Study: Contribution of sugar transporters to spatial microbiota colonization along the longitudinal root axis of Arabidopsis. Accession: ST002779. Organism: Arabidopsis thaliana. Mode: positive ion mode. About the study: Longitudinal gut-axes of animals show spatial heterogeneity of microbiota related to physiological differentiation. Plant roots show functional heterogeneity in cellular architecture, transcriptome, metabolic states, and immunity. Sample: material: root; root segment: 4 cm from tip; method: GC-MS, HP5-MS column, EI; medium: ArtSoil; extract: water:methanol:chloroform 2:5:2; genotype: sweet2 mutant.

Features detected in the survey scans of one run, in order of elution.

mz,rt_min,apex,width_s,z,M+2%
166.0,14.75,1.5e3,2,-,-
289.0,14.75,1.5e3,2,-,-
381.1,14.75,1.4e3,2,1,28
394.1,14.75,1.4e3,2,-,-
181.0,14.75,1.3e3,2,-,-
302.1,14.75,1.0e4,2,-,-
265.1,14.75,9.8e3,2,1,19
333.1,14.75,9.4e3,2,-,-
268.1,14.75,9.1e3,2,-,-
358.1,14.75,8.1e3,2,-,-
345.1,14.75,7.6e3,2,-,-
390.2,14.75,7.5e3,2,1,27
242.1,14.75,7.3e3,2,-,-
259.1,14.75,6.3e3,2,-,-
304.1,14.75,6.2e3,2,-,-
448.2,14.75,6.2e3,2,-,-
99.0,14.75,5.4e3,2,-,-
334.1,14.75,5.3e3,2,-,-
336.1,14.75,5.2e3,2,1,-
261.1,14.75,4.9e3,2,-,-
389.2,14.75,4.7e3,2,-,-
170.0,14.75,4.4e3,2,-,-
155.0,14.75,3.8e3,2,-,-
286.1,14.75,3.6e3,2,1,-
97.0,14.75,3.5e3,3,-,-
241.1,14.75,3.5e3,2,-,-
359.1,14.75,3.5e3,2,-,-
433.1,14.75,3.5e3,2,-,-
342.1,14.75,3.3e3,2,-,-
393.2,14.75,3.1e3,2,-,-
449.2,14.75,3.1e3,2,-,-
360.1,14.75,3.1e3,2,1,-
236.0,14.75,3.0e3,2,-,-
154.0,14.75,2.9e3,2,-,-
111.0,14.75,2.7e3,2,-,-
480.3,14.75,2.6e3,2,-,-
434.2,14.75,2.6e3,2,-,-
422.2,14.75,2.5e3,2,-,-
315.1,14.75,2.4e3,2,-,-
379.1,14.75,2.2e3,2,-,-
